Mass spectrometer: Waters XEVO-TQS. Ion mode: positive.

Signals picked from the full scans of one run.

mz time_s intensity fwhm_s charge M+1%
263.184 170 1.6e7 26 - -
262.608 170 1.5e7 25 - -
415.222 170 1.3e7 33 - -
348.775 170 1.2e7 6 - -
157.999 170 1.2e7 11 - -
415.286 171 1.4e7 32 - -
140.393 171 1.2e7 12 - -
348.839 173 1.4e7 59 - -
393.073 174 1.3e7 26 - -
779.117 174 1.1e7 12 - -
262.800 175 1.8e7 42 - -
262.544 175 1.3e7 21 - -
240.586 175 1.1e7 10 - -
262.928 176 1.8e7 46 - -
263.248 176 1.2e7 15 - -
778.541 177 1.2e7 10 - -
155.054 177 1.2e7 6 - -
348.775 178 1.3e7 6 - -
157.935 178 1.3e7 17 - -
393.201 178 1.2e7 11 - -
262.480 178 1.2e7 5 - -
262.672 179 1.7e7 41 - -
778.925 179 1.3e7 7 - -
778.861 179 1.3e7 16 - -
154.990 179 1.2e7 10 - -
262.864 180 1.6e7 44 - -
779.053 180 1.4e7 5 - -
778.797 181 1.2e7 15 - -
516.746 182 1.3e7 7 - -
362.794 183 1.2e7 78 - -
831.346 185 1.7e7 26 - -
760.939 186 2.1e7 55 - -
834.482 186 2.0e7 44 - -
760.811 186 1.9e7 57 - -
834.546 186 1.7e7 23 - -
834.674 186 1.5e7 20 - -
835.186 186 1.5e7 8 - -
761.323 186 1.5e7 14 - -
402.035 186 1.4e7 43 - -
401.971 186 1.4e7 21 - -
687.267 186 1.4e7 12 - -
326.113 186 1.3e7 11 - -
326.498 186 1.3e7 14 - -
835.250 186 1.3e7 6 - -
686.499 187 2.1e7 17 - -
760.747 187 2.1e7 53 - -
757.355 187 2.1e7 43 - -
760.619 187 2.1e7 62 - -
686.691 187 2.1e7 32 - -
761.003 187 2.0e7 51 - -
834.802 187 2.0e7 24 - -
686.563 187 1.9e7 29 - -
834.866 187 1.9e7 10 - -
761.131 187 1.9e7 46 - -
686.819 187 1.8e7 56 - -
686.883 187 1.8e7 31 - -
687.011 187 1.8e7 30 - -
835.122 187 1.8e7 12 - -
834.930 187 1.8e7 13 - -
835.058 187 1.7e7 8 - -
687.139 187 1.6e7 19 - -
834.994 187 1.6e7 13 - -
687.203 187 1.6e7 15 - -
541.902 187 1.5e7 16 - -
402.291 187 1.4e7 41 - -
326.369 187 1.4e7 34 - -
402.419 187 1.4e7 34 - -
761.387 187 1.4e7 13 - -
542.606 187 1.3e7 6 - -
761.963 187 1.3e7 5 - -
761.451 187 1.2e7 4 - -
611.481 188 2.1e7 15 - -
834.354 188 2.1e7 59 - -
611.673 188 2.0e7 13 - -
536.013 188 2.0e7 17 - -
535.949 188 2.0e7 18 - -
686.947 188 1.9e7 18 - -
536.205 188 1.7e7 13 - -
834.610 188 1.7e7 21 - -
542.030 188 1.6e7 23 - -
834.738 188 1.6e7 15 - -
609.369 188 1.6e7 13 - -
612.441 188 1.6e7 8 - -
612.377 188 1.5e7 14 - -
535.501 188 1.5e7 13 - -
536.333 188 1.5e7 12 - -
542.542 188 1.5e7 16 - -
326.241 188 1.5e7 25 - -
541.966 188 1.4e7 29 - -
402.099 188 1.3e7 55 - -
611.417 189 2.1e7 16 - -
760.683 189 2.0e7 53 - -
612.249 189 2.0e7 17 - -
834.418 189 1.9e7 80 - -
686.627 189 1.9e7 23 - -
536.077 189 1.9e7 16 - -
687.075 189 1.8e7 16 - -
761.259 189 1.5e7 30 - -
612.505 189 1.3e7 10 - -
537.037 189 1.3e7 14 - -
536.717 189 1.2e7 10 - -
761.899 189 1.2e7 10 - -
761.067 191 2.0e7 56 - -
760.875 191 1.9e7 55 - -
686.755 191 1.9e7 38 - -
536.269 191 1.8e7 14 - -
761.195 191 1.8e7 50 - -
535.693 191 1.8e7 19 - -
402.163 191 1.3e7 42 - -
535.885 192 2.1e7 18 - -
536.141 192 1.9e7 16 - -
612.313 192 1.8e7 14 - -
535.629 192 1.8e7 14 - -
535.565 192 1.7e7 15 - -
537.101 192 1.5e7 15 - -
535.821 193 1.9e7 18 - -
535.757 195 1.8e7 15 - -
536.653 195 1.2e7 7 - -
326.305 196 1.3e7 7 - -
570.579 196 1.1e7 40 - -
488.517 201 1.2e7 17 - -
799.791 201 1.1e7 20 - -
799.983 202 1.2e7 39 - -
393.073 202 1.1e7 10 - -
326.177 202 1.1e7 13 - -
542.542 202 9.9e6 18 - -
488.389 203 1.2e7 26 - -
799.727 203 1.1e7 24 - -
348.839 205 1.2e7 13 - -
269.394 205 1.1e7 8 - -
799.343 206 1.2e7 39 - -
460.608 206 9.3e6 10 - -
362.858 206 9.3e6 7 - -
348.903 208 1.4e7 99 - -
800.047 210 1.0e7 14 - -
833.266 210 1.0e7 6 - -
402.163 211 1.2e7 8 - -
799.855 211 1.2e7 29 - -
348.711 211 1.0e7 11 - -
387.760 212 1.2e7 31 - -
541.902 212 9.3e6 10 - -
799.471 213 1.3e7 14 - -
832.882 213 1.3e7 68 - -
140.393 213 1.1e7 10 - -
415.030 213 1.1e7 15 - -
833.138 214 1.3e7 37 - -
686.947 214 1.0e7 10 - -
488.453 215 1.1e7 12 - -
570.067 216 1.1e7 5 - -
833.650 216 1.1e7 16 - -
144.683 217 1.1e7 11 - -
833.714 218 1.0e7 12 - -
760.619 219 1.0e7 6 - -
326.241 220 1.0e7 15 - -
144.619 220 1.0e7 12 - -
760.555 220 9.4e6 6 - -
415.158 222 1.2e7 23 - -
833.522 222 1.2e7 34 - -
831.474 222 1.1e7 12 - -
833.266 222 1.1e7 8 - -
460.543 222 1.1e7 19 - -
348.967 223 1.5e7 49 - -
270.226 223 1.3e7 41 - -
415.030 223 1.2e7 35 - -
349.351 223 1.2e7 22 - -
358.441 223 1.1e7 11 - -
401.971 223 1.0e7 18 - -
348.839 224 1.2e7 8 - -
402.355 224 1.1e7 13 - -
358.697 224 1.1e7 12 - -
269.394 224 1.1e7 16 - -
140.393 225 1.0e7 8 - -
402.291 226 1.3e7 109 - -
570.643 226 1.2e7 19 - -
348.711 226 9.9e6 6 - -
139.497 228 2.0e7 80 - -
155.054 228 1.1e7 10 - -
610.265 228 1.0e7 10 - -
267.474 229 1.4e7 43 - -
179.382 229 1.2e7 17 - -
154.862 229 1.1e7 8 - -
415.286 229 1.1e7 6 - -
686.307 230 1.1e7 7 - -
760.427 230 1.0e7 7 - -
181.367 231 1.4e7 94 - -
542.094 231 1.2e7 31 - -
415.094 231 1.0e7 24 - -
393.137 231 1.0e7 11 - -
800.751 231 9.8e6 7 - -
180.535 232 1.9e7 257 - -
833.202 232 1.2e7 30 - -
358.633 232 1.1e7 4 - -
145.195 232 9.9e6 19 - -
799.727 233 1.3e7 8 - -
799.791 233 1.2e7 14 - -
833.906 233 1.1e7 20 - -
488.005 233 1.1e7 8 - -
760.491 233 1.0e7 6 - -
145.003 234 1.4e7 173 - -
415.158 234 1.2e7 24 - -
